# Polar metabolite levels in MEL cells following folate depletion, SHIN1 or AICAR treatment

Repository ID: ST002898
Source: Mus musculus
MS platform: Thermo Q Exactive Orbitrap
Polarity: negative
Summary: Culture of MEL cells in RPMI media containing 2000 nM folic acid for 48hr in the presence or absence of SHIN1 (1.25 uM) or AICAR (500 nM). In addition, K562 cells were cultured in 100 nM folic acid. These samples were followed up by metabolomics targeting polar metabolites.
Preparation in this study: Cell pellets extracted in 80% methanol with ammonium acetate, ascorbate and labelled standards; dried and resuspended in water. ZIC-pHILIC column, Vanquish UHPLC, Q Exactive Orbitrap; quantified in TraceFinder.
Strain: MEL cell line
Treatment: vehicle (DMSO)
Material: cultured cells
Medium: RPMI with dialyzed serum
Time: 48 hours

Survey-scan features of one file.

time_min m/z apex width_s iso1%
8.07 308.079 1.5e5 11 -
8.07 274.020 1.3e5 14 -
8.07 96.969 1.2e5 21 -
8.07 182.993 1.1e5 11 -
8.07 372.026 1.0e5 9 -
8.07 148.033 8.7e4 16 -
8.07 323.079 8.6e4 9 -
8.07 158.046 7.8e4 14 -
8.07 376.053 7.4e4 11 -
8.11 160.025 5.8e5 18 -
8.11 353.053 5.6e5 14 -
8.11 158.009 5.1e5 16 -
8.11 289.037 4.4e5 11 -
8.11 373.022 4.4e5 11 -
8.11 250.986 4.1e5 11 -
8.11 388.981 3.5e5 9 -
8.11 285.072 3.5e5 11 -
8.11 115.999 3.4e5 11 -
8.11 207.014 3.3e5 11 -
8.11 238.007 3.2e5 14 -
8.11 173.069 3.0e5 11 -
8.11 162.041 3.0e5 18 -
8.11 263.040 2.8e5 21 -
8.11 343.011 2.6e5 9 -
8.11 83.014 2.5e5 11 -
8.11 363.037 2.3e5 11 -
8.11 294.993 2.2e5 16 -
8.11 84.009 2.1e5 50 -
8.11 189.051 1.9e5 21 -
8.11 125.991 1.9e5 9 -
8.11 194.991 1.8e5 11 -
8.11 158.993 1.8e5 16 -
8.11 349.057 1.7e5 18 -
8.11 135.971 1.7e5 23 -
8.11 126.019 1.7e5 23 -
8.11 335.026 1.6e5 11 -
8.11 149.009 1.4e5 11 -
8.11 110.024 1.3e5 23 -
8.11 349.022 1.3e5 16 -
8.11 73.029 1.3e5 11 -
8.15 164.980 9.4e5 14 -
8.15 218.030 9.0e5 16 -
8.15 259.093 7.7e5 9 -
8.15 344.030 7.5e5 7 -
8.15 334.046 6.7e5 11 -
8.15 351.037 5.7e5 14 -
8.15 85.029 5.6e5 30 -
8.15 808.121 5.1e5 11 -
8.15 346.058 4.9e5 14 -
8.15 321.027 4.2e5 11 -
8.15 428.979 4.0e5 14 -
8.15 100.988 3.9e5 14 -
8.15 76.970 3.9e5 50 -
8.15 249.025 3.9e5 23 -
8.15 362.053 3.8e5 11 -
8.15 146.017 3.6e5 27 -
8.15 174.988 3.3e5 14 -
8.15 161.026 3.2e5 16 -
8.15 111.020 2.9e5 11 -
8.15 188.020 2.9e5 16 -
8.15 132.030 2.8e5 14 -
8.15 278.087 2.8e5 14 -
8.15 231.014 2.7e5 18 -
8.15 333.027 2.6e5 9 -
8.15 366.048 2.6e5 9 -
8.15 507.007 2.4e5 10 -
8.15 179.019 2.3e5 25 -
8.15 256.991 2.1e5 11 -
8.15 162.012 1.4e5 16 -
8.15 332.042 1.3e5 9 -
8.15 504.080 6.6e4 9 -
8.19 166.054 9.0e5 30 -
8.19 399.937 8.1e5 11 -
8.19 171.041 6.7e5 16 -
8.19 164.038 4.8e5 11 -
8.19 173.021 4.6e5 11 -
8.19 232.046 4.5e5 11 -
8.19 118.998 4.4e5 11 -
8.19 260.041 3.6e5 11 -
8.19 245.077 2.5e5 9 -
8.19 102.019 2.1e5 25 -
8.19 156.030 1.4e5 27 -
8.23 357.030 3.0e5 11 -
8.26 327.056 4.2e5 11 -
8.30 469.029 8.4e5 9 -
8.30 346.117 6.5e5 7 -
8.30 308.066 6.0e5 9 -
8.34 486.109 9.1e5 11 -
8.38 279.177 5.2e5 14 -
8.49 72.993 5.7e5 7 -
8.53 249.024 9.3e5 9 -
8.57 217.035 5.5e5 7 -
8.57 303.033 5.4e5 14 -
8.60 196.985 8.6e5 9 -
8.60 197.807 8.0e5 9 -
8.60 214.012 5.3e5 9 -
8.60 195.810 5.2e5 9 -
8.60 160.025 4.2e5 32 -
8.60 112.987 2.5e5 7 -
8.60 204.999 1.5e5 18 -
8.64 202.972 9.1e5 9 -
8.64 371.046 7.4e5 16 -
8.64 232.046 6.9e5 11 -
8.64 145.023 6.4e5 11 -
8.64 144.968 6.1e5 14 -
8.64 305.015 5.8e5 14 -
8.64 85.029 4.9e5 16 -
8.64 161.026 4.9e5 16 -
8.64 304.036 3.7e5 14 -
8.64 217.083 3.5e5 14 -
8.64 116.035 2.4e5 55 -
8.64 145.034 2.1e5 9 -
8.68 222.991 4.3e5 9 -
8.68 130.014 3.9e5 45 -
8.68 352.052 3.8e5 7 -
8.68 247.045 3.8e5 14 -
8.68 106.022 3.2e5 18 -
8.68 102.019 3.1e5 25 -
8.68 367.014 2.9e5 11 -
8.68 96.977 2.6e5 100 -
8.68 361.021 2.4e5 7 -
8.68 132.868 2.2e5 11 -
8.72 285.025 8.8e5 16 -
8.72 206.030 6.2e5 14 -
8.72 350.053 4.1e5 11 -
8.72 325.040 3.2e5 11 -
8.72 317.015 1.3e5 9 -
8.72 139.003 1.3e5 20 -
8.72 283.055 1.3e5 9 -
8.76 179.019 6.4e5 32 -
8.76 135.024 5.1e5 14 -
8.76 239.003 5.1e5 25 -
8.76 143.010 4.8e5 9 -
8.76 402.116 9.2e4 9 -
8.76 318.064 8.8e4 20 -
8.76 542.099 8.1e4 11 -
8.79 123.061 8.8e5 14 -
8.79 174.040 6.8e5 48 -
8.79 281.057 5.5e5 20 8
8.79 248.046 4.4e5 11 -
8.79 279.039 2.0e5 11 -
8.79 88.988 1.9e5 117 -
8.79 419.063 1.8e5 9 -
8.79 494.095 1.8e5 18 -
8.79 393.078 1.6e5 14 -
8.79 100.988 1.6e5 25 -
8.79 231.050 1.6e5 14 -
8.79 237.061 1.3e5 23 -
8.79 357.030 1.3e5 9 -
8.79 135.048 1.2e5 9 -
8.79 250.045 1.2e5 9 -
8.79 304.048 1.1e5 18 -
8.79 221.030 1.1e5 27 -
8.79 233.030 1.0e5 32 -
8.79 276.072 8.9e4 29 -
8.79 253.056 8.3e4 9 -
8.79 277.056 6.1e4 11 -
8.83 166.054 4.4e5 52 -
8.83 486.109 3.4e5 14 -
8.83 323.061 3.3e5 27 -
8.83 341.036 3.2e5 32 -
8.83 260.041 2.7e5 27 -
8.83 271.066 2.5e5 16 -
8.83 308.098 1.9e5 14 -
8.83 264.072 1.6e5 11 -
8.83 200.020 1.6e5 36 -
8.83 359.071 1.5e5 11 -
8.83 163.013 1.5e5 14 -
8.83 74.025 1.4e5 14 -
8.83 223.033 1.2e5 11 -
8.83 240.014 1.0e5 16 -
8.83 319.049 8.6e4 9 -
8.83 228.014 7.1e4 14 -
8.87 344.078 9.4e5 14 -
8.87 163.073 6.4e5 14 -
8.87 218.030 6.3e5 14 -
8.87 297.046 3.9e5 23 -
8.87 162.012 3.8e5 34 -
8.87 274.056 3.5e5 14 -
8.87 229.035 2.8e5 18 -
8.87 337.088 2.6e5 11 -
8.87 261.061 2.6e5 18 -
8.87 363.067 2.3e5 11 -
8.87 242.030 2.2e5 18 -
8.87 123.020 2.0e5 14 -
8.87 512.088 1.5e5 10 35
8.87 123.902 1.4e5 41 -
8.87 220.046 1.3e5 11 -
8.87 291.083 1.3e5 20 -
8.87 227.047 1.3e5 9 -
8.87 305.025 1.2e5 14 -
8.87 125.024 1.2e5 43 -
8.87 135.071 1.1e5 20 -
8.87 188.056 1.1e5 9 -
8.87 155.035 1.0e5 14 -
8.87 401.064 1.0e5 11 -
8.87 138.019 9.8e4 27 -
8.87 376.069 9.1e4 27 -
8.87 149.009 6.6e4 9 -
8.91 192.988 5.2e5 16 -
8.91 392.132 5.2e5 18 15
8.91 348.057 4.5e5 30 -
8.91 458.154 4.3e5 11 -
8.91 367.099 3.9e5 7 -
8.91 331.071 3.7e5 34 -
8.91 292.072 3.5e5 14 -
8.91 181.027 2.2e5 14 -
8.91 237.124 2.2e5 48 -
8.91 211.001 2.2e5 16 -
8.91 374.088 2.0e5 11 -
8.91 125.035 2.0e5 133 -
8.91 323.078 2.0e5 27 -
8.91 285.046 1.4e5 18 -
8.91 607.175 1.4e5 9 -
8.91 513.197 1.2e5 9 -
8.91 294.069 1.2e5 9 -
8.91 182.009 1.1e5 14 -
8.91 282.091 1.1e5 11 -
8.91 233.066 1.0e5 23 -
8.91 130.087 9.5e4 41 -
8.91 314.073 8.8e4 20 -
8.91 320.062 8.8e4 39 -
8.91 112.040 8.7e4 36 -
8.91 213.017 8.6e4 9 -
8.91 102.056 8.2e4 43 -
8.91 182.993 7.4e4 30 -
8.91 235.026 7.2e4 18 -
8.91 173.045 6.9e4 30 -
8.91 183.041 6.8e4 16 -
8.91 146.046 6.7e4 34 -
8.91 235.057 6.3e4 14 -
8.94 226.048 7.1e5 14 -
8.94 242.079 5.2e5 14 -
8.94 195.051 4.7e5 14 -
8.94 422.143 4.3e5 11 -
8.94 428.109 4.2e5 11 -
8.94 294.082 4.1e5 14 -
8.94 114.056 3.1e5 55 -
8.94 152.996 3.0e5 14 -
8.94 241.072 2.5e5 14 -
8.94 125.001 2.4e5 16 -
8.94 387.154 2.2e5 9 -
8.94 230.019 2.1e5 14 -
8.94 219.070 2.1e5 14 -
8.94 78.959 1.9e5 14 -
8.94 103.999 1.5e5 29 -
8.94 316.116 1.2e5 14 -
8.94 322.058 1.2e5 32 -
8.94 170.043 1.1e5 14 -
8.94 430.112 1.0e5 9 -
8.94 360.106 1.0e5 9 -
8.94 219.003 8.9e4 14 -
8.94 263.021 8.1e4 16 -
8.94 129.055 7.3e4 9 -
8.94 91.022 7.2e4 36 -
8.96 516.120 1.3e5 11 20
8.98 273.072 8.9e5 14 9
8.98 327.056 4.9e5 30 -
8.98 92.047 4.4e5 11 -
8.98 330.027 3.1e5 11 -
8.98 664.118 3.0e5 14 -
8.98 347.042 2.7e5 14 -
8.98 215.019 2.4e5 16 -
8.98 89.044 2.2e5 14 -
8.98 191.036 1.5e5 11 -
8.98 353.089 1.4e5 14 -
8.98 299.020 1.4e5 14 -
8.98 301.077 1.3e5 11 -
8.98 157.123 1.3e5 45 -
8.98 74.994 1.0e5 39 -
8.98 360.069 9.1e4 14 -
8.98 158.009 8.4e4 36 -
9.02 228.998 6.3e5 14 10
9.02 300.016 6.0e5 14 -
9.02 365.053 3.9e5 14 -
9.02 378.097 3.0e5 14 -
9.02 269.014 2.8e5 16 -
9.02 235.045 2.6e5 27 -
9.02 381.084 2.4e5 14 -
9.02 352.057 2.3e5 18 -
9.02 259.045 2.1e5 16 -
9.02 357.067 1.9e5 11 -
9.02 222.061 1.8e5 14 -
9.02 275.088 1.7e5 14 -
9.02 334.058 1.4e5 23 -
9.02 337.058 1.3e5 18 -
9.02 185.009 1.2e5 32 -
9.02 154.014 8.9e4 36 -
9.02 301.067 8.5e4 11 -
9.02 141.019 8.3e4 30 -
9.02 98.001 8.3e4 16 -
9.02 215.056 8.1e4 23 -
9.02 171.029 7.9e4 39 -
9.06 177.040 1.9e5 16 -
9.06 351.037 1.9e5 14 -
9.06 287.040 1.9e5 25 -
9.06 265.056 1.5e5 18 -
9.06 118.998 1.4e5 39 -
9.06 335.061 1.3e5 14 -
9.06 175.035 1.3e5 14 -
9.06 245.041 1.2e5 16 -
9.06 383.063 1.1e5 14 -
9.06 442.123 1.1e5 14 -
9.06 317.062 9.7e4 16 -
9.06 347.073 9.4e4 9 -
9.06 117.030 9.3e4 11 -
9.06 146.075 9.3e4 9 -
9.06 284.040 8.4e4 11 -
9.06 101.035 7.7e4 9 -
9.06 332.110 6.2e4 14 -
9.06 115.040 6.1e4 23 -
9.10 351.074 5.2e5 27 -
9.10 321.027 4.7e5 14 -
9.10 262.056 3.6e5 16 -
9.10 293.032 3.2e5 34 -
9.10 305.051 2.8e5 23 -
9.10 223.045 2.7e5 14 -
9.10 371.046 2.5e5 16 -
9.10 192.051 2.0e5 14 -
9.10 374.114 1.7e5 14 -
9.10 352.069 1.7e5 23 -
9.10 171.041 1.5e5 14 -
9.10 353.036 1.4e5 23 -
9.10 377.072 1.4e5 14 -
9.10 191.068 1.2e5 9 -
9.10 135.971 1.0e5 25 -
9.10 367.032 9.2e4 11 -
9.10 336.073 8.8e4 9 -
9.10 163.061 8.5e4 9 -
9.10 157.014 8.1e4 18 -
9.10 331.030 7.9e4 16 -
9.10 186.040 7.5e4 36 -
9.10 419.064 6.9e4 11 -
9.10 357.030 6.7e4 9 -
9.13 288.036 8.7e5 11 -
9.13 259.009 7.9e5 30 13
9.13 289.056 5.4e5 14 -
9.13 318.046 4.7e5 11 -
9.13 203.019 4.2e5 14 -
9.13 435.078 3.4e5 18 -
9.13 207.002 3.0e5 14 -
9.13 293.175 2.3e5 126 -
9.13 235.057 1.8e5 11 -
9.13 349.088 1.7e5 11 -
9.13 487.084 1.6e5 14 -
9.13 288.072 1.6e5 27 -
9.13 316.981 1.6e5 14 -
9.13 320.031 1.6e5 11 -
9.13 389.053 1.6e5 14 -
9.13 302.051 1.6e5 18 -
9.13 124.988 1.6e5 43 -
9.13 437.020 1.5e5 11 -
9.13 295.048 1.3e5 16 -
9.13 379.032 1.0e5 14 -
9.13 198.954 1.0e5 21 -
9.13 238.007 9.1e4 14 -
9.13 292.037 9.1e4 16 -
9.13 349.022 8.7e4 9 -
9.13 99.020 7.7e4 14 -
9.13 376.052 7.6e4 14 -
9.13 257.041 7.5e4 14 -
9.13 116.959 7.5e4 36 -
9.13 290.051 6.9e4 18 -
9.13 282.993 6.8e4 9 -
9.13 155.046 6.6e4 16 -
9.13 287.051 6.5e4 18 -
9.17 245.030 5.5e5 18 11
9.17 199.036 4.5e5 16 -
9.17 84.009 3.2e5 295 -
9.17 274.020 2.7e5 11 -
9.17 172.025 2.0e5 14 -
9.17 188.020 2.0e5 18 -
9.17 377.047 1.6e5 9 32
9.17 303.035 1.4e5 14 -
9.17 396.078 1.3e5 16 -
9.17 383.046 1.3e5 18 -
9.17 246.061 1.3e5 11 -
9.17 263.040 1.3e5 23 -
9.17 353.071 1.2e5 20 -
9.17 289.067 1.1e5 25 -
9.17 277.056 1.1e5 21 -
9.17 112.004 1.1e5 16 -
9.17 317.015 1.0e5 18 -
9.17 333.046 1.0e5 18 -
9.17 258.061 9.8e4 34 -
9.17 334.078 9.0e4 21 -
9.17 363.057 8.8e4 14 -
9.17 321.046 8.6e4 16 -
9.17 249.061 8.2e4 16 -
9.17 201.040 7.7e4 21 -
9.17 362.054 7.6e4 14 -
9.17 343.040 7.4e4 9 -
9.17 336.057 7.2e4 14 -
9.17 144.975 7.1e4 21 -
9.17 258.025 7.0e4 9 -
9.17 270.025 6.9e4 14 -
9.17 227.031 6.9e4 9 -
9.17 331.041 6.5e4 9 -
9.21 114.019 6.4e5 7 -
9.21 205.035 2.5e5 16 -
